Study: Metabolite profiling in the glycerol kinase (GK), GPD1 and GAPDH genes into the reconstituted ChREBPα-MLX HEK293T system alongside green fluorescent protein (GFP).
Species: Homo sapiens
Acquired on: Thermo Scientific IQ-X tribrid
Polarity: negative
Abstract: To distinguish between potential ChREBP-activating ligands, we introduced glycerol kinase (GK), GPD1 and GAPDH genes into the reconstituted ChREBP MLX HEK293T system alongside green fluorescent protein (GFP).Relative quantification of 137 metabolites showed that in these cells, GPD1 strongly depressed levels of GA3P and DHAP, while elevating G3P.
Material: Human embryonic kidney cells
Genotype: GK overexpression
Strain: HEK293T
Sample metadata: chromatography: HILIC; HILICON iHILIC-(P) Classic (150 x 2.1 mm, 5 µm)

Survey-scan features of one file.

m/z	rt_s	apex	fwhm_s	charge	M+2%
357.155	89	3.3e4	13	-	-
353.160	89	3.3e4	4	-	-
315.196	89	3.3e4	6	-	-
162.982	89	3.3e4	4	-	-
223.134	89	3.2e4	4	-	-
343.212	89	3.2e4	22	-	-
265.108	89	3.2e4	6	-	-
145.062	89	3.0e4	6	-	-
387.202	89	3.0e4	4	-	-
371.171	89	3.0e4	22	-	-
329.124	89	2.9e4	24	-	-
333.207	89	2.7e4	6	-	-
355.140	89	2.7e4	13	-	-
251.092	89	2.6e4	16	-	-
369.156	89	2.3e4	10	-	-
385.187	89	1.9e4	15	-	-
164.072	89	1.7e4	7	-	-
211.097	91	1.9e5	12	-	-
178.027	91	1.4e5	6	-	-
239.129	91	1.3e5	9	-	-
211.134	91	1.2e5	6	-	-
167.108	91	7.6e4	15	-	-
169.123	91	7.5e4	10	-	-
297.098	91	3.6e4	19	-	-
211.061	92	6.3e4	13	-	-
287.223	92	4.7e4	9	-	-
125.024	92	4.3e4	6	-	-
154.063	92	3.9e4	9	-	-
149.108	92	3.3e4	7	-	-
277.129	92	2.6e4	22	-	-
169.014	94	1.1e5	6	-	-
748.528	94	9.2e4	7	-	-
746.513	94	8.0e4	6	-	-
788.524	94	5.2e4	6	-	-
395.257	94	3.6e4	7	-	-
195.066	94	3.1e4	18	-	-
299.223	94	2.9e4	10	-	-
249.134	94	2.8e4	9	-	-
772.529	94	2.5e4	6	-	-
347.171	94	2.3e4	10	-	-
270.106	94	1.3e4	9	-	-
182.046	95	1.8e5	6	-	-
714.508	95	1.2e5	6	1	-
764.523	95	1.2e5	7	1	-
197.045	95	1.1e5	6	-	-
205.108	95	1.1e5	7	-	-
229.072	95	1.0e5	16	-	-
142.087	95	1.0e5	7	-	-
722.513	95	1.0e5	7	-	-
218.049	95	9.4e4	7	-	-
742.539	95	9.0e4	6	1	-
186.077	95	8.1e4	7	-	-
178.087	95	6.1e4	6	-	-
174.059	95	4.9e4	7	-	-
212.075	95	4.0e4	24	-	-
740.523	95	3.9e4	6	-	-
181.123	95	3.8e4	7	-	-
243.171	95	3.7e4	6	-	-
197.118	95	3.7e4	18	-	-
277.166	95	3.2e4	6	-	-
239.059	95	3.1e4	10	-	-
99.081	95	2.9e4	6	-	-
168.103	95	1.7e4	6	-	-
257.103	97	2.1e5	24	1	-
255.124	97	1.9e5	16	1	-
619.288	97	1.8e5	7	-	-
175.097	97	1.4e5	9	-	-
213.113	97	1.4e5	12	-	-
167.071	97	1.4e5	21	-	-
155.108	97	1.2e5	12	-	-
301.129	97	1.1e5	22	-	-
621.303	97	1.0e5	6	-	-
201.149	97	9.8e4	7	-	-
85.029	97	7.6e4	7	-	-
359.171	97	6.1e4	7	-	-
583.256	97	5.8e4	7	-	-
137.097	97	5.7e4	22	-	-
331.176	97	3.8e4	33	-	-
237.077	97	3.6e4	18	-	-
345.155	97	2.8e4	24	-	-
135.895	97	2.6e4	12	-	-
217.144	97	2.4e4	12	-	-
329.197	97	2.1e4	13	-	-
227.056	97	2.0e4	16	-	-
333.155	97	2.0e4	25	-	-
216.124	97	1.8e4	7	-	-
147.030	97	1.7e4	30	-	-
319.140	97	1.7e4	9	-	-
151.113	97	1.5e4	12	-	-
289.129	98	2.0e5	12	1	39
257.139	98	1.5e5	21	1	-
137.024	98	1.3e5	4	-	-
163.076	98	1.1e5	7	-	-
136.892	98	8.4e4	13	-	-
297.171	98	7.1e4	9	-	-
219.124	98	7.0e4	9	-	-
496.268	98	6.1e4	6	-	-
181.087	98	5.5e4	19	-	-
205.160	98	5.3e4	12	-	-
203.129	98	5.2e4	16	-	-
203.056	98	4.6e4	10	-	-
209.082	98	4.0e4	19	-	-
281.248	98	4.0e4	7	-	-
155.035	98	3.5e4	18	-	-
154.087	98	2.8e4	21	-	-
235.170	98	2.7e4	7	-	-
340.224	98	2.7e4	6	-	-
193.050	98	1.6e4	9	-	-
263.150	98	1.4e4	6	-	-
153.092	100	1.2e5	12	-	-
285.207	100	7.9e4	9	-	-
142.100	100	6.6e4	7	-	-
358.198	100	3.9e4	6	-	-
663.291	101	1.5e5	9	1	-
197.082	101	1.4e5	15	1	-
204.033	101	9.9e4	9	-	-
123.045	101	9.4e4	15	-	-
233.103	101	9.2e4	18	-	-
302.107	101	7.5e4	9	-	-
160.044	101	6.8e4	9	-	-
448.307	101	4.8e4	6	-	-
569.273	101	4.5e4	9	-	-
330.203	101	4.3e4	6	-	-
229.156	101	4.1e4	6	-	-
289.166	101	3.2e4	21	-	-
343.140	101	2.5e4	24	-	-
135.092	101	2.0e4	9	-	-
103.004	103	1.1e5	6	-	-
261.134	103	1.1e5	18	-	-
287.114	103	1.0e5	21	-	-
237.124	103	9.2e4	67	-	-
844.570	103	9.2e4	7	-	-
225.077	103	8.6e4	15	-	-
149.061	103	7.8e4	10	-	-
167.035	103	6.8e4	9	-	-
235.119	103	6.4e4	7	-	-
303.145	103	6.2e4	18	-	-
259.082	103	6.1e4	19	-	-
804.576	103	6.1e4	9	-	-
842.554	103	5.7e4	7	-	-
286.177	103	5.3e4	6	-	-
868.570	103	4.5e4	6	-	-
271.191	103	4.3e4	12	-	-
139.007	103	4.0e4	6	-	-
170.082	103	3.8e4	9	-	-
330.135	103	3.8e4	7	-	-
235.145	103	3.7e4	4	-	-
154.998	103	3.2e4	9	-	-
165.092	103	2.7e4	18	-	-
870.585	103	2.4e4	6	-	-
238.108	103	2.2e4	62	-	-
299.161	103	2.0e4	10	-	-
323.150	103	1.9e4	7	-	-
181.051	103	1.8e4	13	-	-
148.040	103	1.4e4	13	-	-
187.061	104	1.9e5	12	-	-
225.113	104	1.3e5	21	-	-
125.097	104	1.0e5	9	-	-
206.049	104	1.0e5	6	-	-
141.056	104	6.9e4	10	-	-
806.554	104	6.7e4	7	1	-
699.496	104	6.1e4	7	1	-
191.092	104	5.8e4	10	-	-
806.591	104	5.5e4	6	1	-
776.545	104	4.8e4	7	1	-
801.576	104	4.5e4	7	-	-
326.208	104	4.0e4	6	-	-
151.076	104	3.8e4	18	-	-
267.052	104	3.6e4	10	-	-
673.479	104	3.5e4	6	-	-
355.176	104	3.2e4	7	-	-
697.481	104	2.8e4	6	-	-
295.155	104	2.2e4	10	-	-
217.072	106	2.1e5	10	-	-
255.087	106	1.9e5	22	1	-
174.023	106	1.8e5	7	-	-
88.040	106	1.8e5	10	-	-
291.145	106	1.8e5	7	-	-
738.492	106	1.8e5	6	1	-
155.071	106	1.7e5	13	-	-
183.066	106	1.7e5	18	-	-
790.524	106	1.6e5	7	1	-
158.119	106	1.6e5	6	-	-
778.560	106	1.2e5	7	1	-
253.108	106	1.2e5	9	-	-
141.092	106	1.1e5	15	-	-
130.087	106	1.1e5	10	-	-
275.113	106	1.0e5	19	-	-
189.077	106	1.0e5	12	-	-
83.050	106	9.9e4	7	-	-
317.126	106	9.4e4	10	-	-
165.041	106	9.2e4	9	-	-
267.124	106	8.7e4	10	-	-
243.135	106	7.9e4	4	-	-
671.465	106	7.7e4	7	1	-
123.082	106	7.5e4	10	-	-
224.090	106	7.2e4	6	-	-
153.056	106	7.2e4	10	-	-
206.082	106	6.9e4	4	-	-
261.098	106	6.8e4	15	-	-
645.450	106	6.4e4	6	-	-
385.209	106	6.3e4	6	-	-
773.545	106	5.9e4	7	-	-
315.181	106	5.8e4	18	1	-
159.030	106	4.9e4	9	-	-
285.098	106	4.8e4	24	-	-
357.192	106	4.8e4	9	-	-
730.539	106	4.7e4	6	-	-
635.260	106	4.7e4	7	-	-
301.202	106	4.2e4	15	-	-
287.186	106	4.1e4	10	-	-
237.113	106	3.8e4	9	-	-
184.098	106	3.5e4	7	-	-
83.014	106	3.1e4	6	-	-
371.207	106	2.9e4	13	-	-
305.124	106	2.6e4	31	-	-
179.071	106	2.5e4	18	-	-
417.213	106	2.4e4	6	-	-
179.108	106	2.2e4	9	-	-
177.056	106	1.6e4	9	-	-
113.061	107	2.0e5	18	-	-
87.045	107	1.3e5	9	-	-
185.045	107	1.3e5	10	-	-
315.145	107	1.0e5	24	-	-
123.902	107	6.1e4	21	-	-
317.160	107	6.1e4	24	-	-
314.172	107	6.0e4	6	-	-
249.124	107	5.2e4	6	-	-
137.061	107	4.4e4	13	-	-
95.050	107	3.1e4	10	-	-
139.040	107	2.3e4	9	-	-
344.182	107	2.3e4	6	-	-
273.171	107	2.2e4	27	-	-
243.124	108	2.1e5	10	1	-
99.045	108	1.9e5	10	-	-
115.043	108	1.9e5	6	-	-
172.098	108	1.4e5	4	-	-
210.044	108	5.8e4	4	-	-
257.120	108	3.9e4	15	-	-
130.931	108	3.5e4	24	-	-
116.934	108	2.7e4	10	-	-
138.020	108	2.7e4	4	-	-
239.140	108	2.6e4	67	-	-
512.272	108	2.4e4	6	-	-
121.066	108	2.4e4	22	-	-
125.900	108	2.2e4	22	-	-
189.040	108	2.0e4	16	-	-
140.072	108	1.9e4	27	-	-
88.012	108	1.5e4	12	-	-
141.019	108	1.4e4	19	-	-
165.023	108	1.2e4	7	-	-
176.021	110	1.7e5	6	1	28
259.155	110	1.6e5	9	1	-
161.082	110	9.7e4	12	-	-
464.314	110	8.4e4	6	-	-
415.067	110	7.7e4	6	-	-
329.160	110	7.6e4	25	-	-
375.031	110	6.5e4	6	-	-
391.005	110	5.4e4	6	-	-
129.019	110	4.1e4	13	-	-
301.166	110	4.1e4	24	-	-
132.868	110	3.1e4	13	-	-
526.293	110	2.5e4	6	-	-
317.197	110	2.4e4	7	-	-
303.181	110	1.7e4	16	-	-
207.066	110	1.6e4	12	-	-
200.093	110	1.5e4	13	-	-
178.027	111	1.9e5	7	2	-
462.299	111	1.1e5	6	-	-
152.986	111	1.0e5	7	-	-
763.560	111	8.5e4	6	1	-
761.545	111	5.5e4	7	1	-
241.125	111	5.1e4	9	-	-
524.278	111	4.2e4	6	-	-
207.030	111	3.5e4	6	-	-
128.084	111	3.3e4	13	-	-
183.033	111	2.4e4	7	-	-
480.309	113	1.6e5	6	1	-
500.278	113	1.2e5	7	-	-
137.028	113	4.0e4	6	-	-
150.056	113	3.8e4	12	-	-
293.151	113	1.5e4	7	-	-
275.104	114	8.3e4	7	-	-
300.156	114	6.6e4	7	-	-
234.044	116	1.9e5	7	-	-
243.087	116	1.6e5	28	1	-
200.056	116	1.4e5	9	-	-
113.024	116	1.2e5	7	-	-
83.991	116	1.0e5	9	-	-
184.061	116	9.1e4	10	-	-
250.072	116	8.8e4	10	1	-
158.046	116	8.4e4	12	-	-
124.991	116	8.1e4	6	-	-
149.028	116	6.2e4	6	-	-
193.087	116	5.5e4	7	-	-
140.035	116	5.1e4	9	-	-
103.004	116	5.0e4	9	-	-
114.020	116	4.6e4	12	-	-
289.140	116	2.8e4	6	-	-
94.030	116	1.7e4	13	-	-
450.262	117	1.7e5	6	-	-
135.945	117	1.6e5	85	-	-
98.061	117	1.4e5	6	-	-
74.025	117	1.3e5	9	-	-
245.139	117	1.2e5	13	1	-
144.103	117	1.1e5	6	-	-
80.965	117	1.1e5	7	-	-
73.029	117	1.1e5	7	-	-
265.148	117	1.0e5	28	-	-
212.036	117	8.7e4	4	-	-
116.072	117	8.5e4	10	-	-
330.167	117	8.5e4	10	-	-
270.812	117	7.9e4	65	-	-
172.007	117	7.5e4	4	-	-
169.098	117	6.8e4	74	-	-
93.035	117	6.3e4	7	-	-
156.066	117	6.3e4	6	-	-
228.010	117	5.7e4	4	-	-
137.940	117	5.7e4	85	-	-
149.994	117	5.6e4	60	-	-
259.130	117	5.3e4	10	-	-
75.009	117	4.9e4	6	-	-
295.807	117	4.9e4	18	-	-
261.124	117	4.8e4	6	-	-
151.040	117	4.7e4	15	-	-
210.075	117	4.6e4	6	-	-
111.009	117	4.4e4	6	-	-
237.091	117	4.2e4	7	-	-
229.119	117	4.1e4	6	-	-
84.045	117	4.0e4	4	-	-
114.902	117	3.9e4	34	-	-
201.124	117	3.7e4	6	-	-
126.031	117	3.4e4	75	-	-
103.040	117	3.3e4	30	-	-
205.072	117	3.1e4	24	-	-
261.171	117	3.1e4	20	-	-
160.007	117	2.5e4	7	-	-
82.030	117	2.5e4	13	-	-
109.029	117	2.5e4	24	-	-
109.066	117	2.4e4	28	-	-
127.015	117	2.3e4	7	-	-
109.942	117	2.2e4	15	-	-
95.025	117	2.2e4	9	-	-
124.040	117	2.0e4	30	-	-
140.046	117	2.0e4	82	-	-
113.989	117	2.0e4	12	-	-
113.036	117	1.9e4	9	-	-
107.050	117	1.7e4	24	-	-
217.144	117	1.7e4	12	-	-
197.097	117	1.7e4	19	-	-
256.236	117	1.6e4	52	-	-
326.172	117	1.6e4	9	-	-
356.183	117	1.6e4	17	-	-
230.111	117	1.6e4	9	-	-
168.066	117	1.5e4	12	-	-
238.128	117	1.4e4	49	-	-
169.911	117	1.4e4	63	-	-
88.004	117	1.4e4	7	-	-
111.045	119	1.1e5	20	-	-
153.067	119	9.2e4	6	-	-
153.982	119	6.9e4	6	-	-
438.299	119	3.8e4	6	-	-
116.018	119	2.5e4	6	-	-
117.052	119	2.3e4	9	-	-
158.082	120	2.1e5	15	1	-
133.051	120	7.3e4	6	-	-
97.029	120	6.8e4	21	-	-
134.061	120	5.0e4	5	-	-
169.018	120	3.8e4	6	-	-
374.139	120	3.5e4	6	-	-
304.122	120	3.2e4	10	-	-
132.029	120	1.8e4	9	-	-
584.356	122	1.9e5	8	1	-
231.124	122	8.7e4	12	-	-
275.150	122	7.5e4	8	-	-
437.267	122	7.4e4	8	-	-
401.203	122	1.5e4	8	-	-
128.072	123	1.9e5	9	-	-
173.082	123	1.5e5	20	1	-
111.082	123	1.4e5	8	-	-
199.115	123	1.2e5	8	-	-
201.034	123	8.1e4	11	-	-
563.346	123	7.2e4	6	-	-
540.330	123	6.3e4	9	1	-
237.010	123	4.6e4	8	-	-
570.377	123	4.3e4	6	-	-
461.267	123	4.0e4	6	-	-
520.341	123	2.9e4	8	-	-
198.118	123	2.7e4	6	-	-
204.033	123	2.6e4	9	-	-
457.234	123	1.7e4	6	-	-
537.331	125	8.7e4	8	1	-
494.325	125	5.1e4	8	1	-
295.140	125	5.0e4	6	-	-
568.361	125	5.0e4	8	-	-
180.019	125	3.6e4	8	-	-
580.325	125	3.0e4	6	-	-
199.072	125	3.0e4	9	-	-
205.144	125	2.9e4	6	-	-
203.002	125	2.6e4	6	-	-
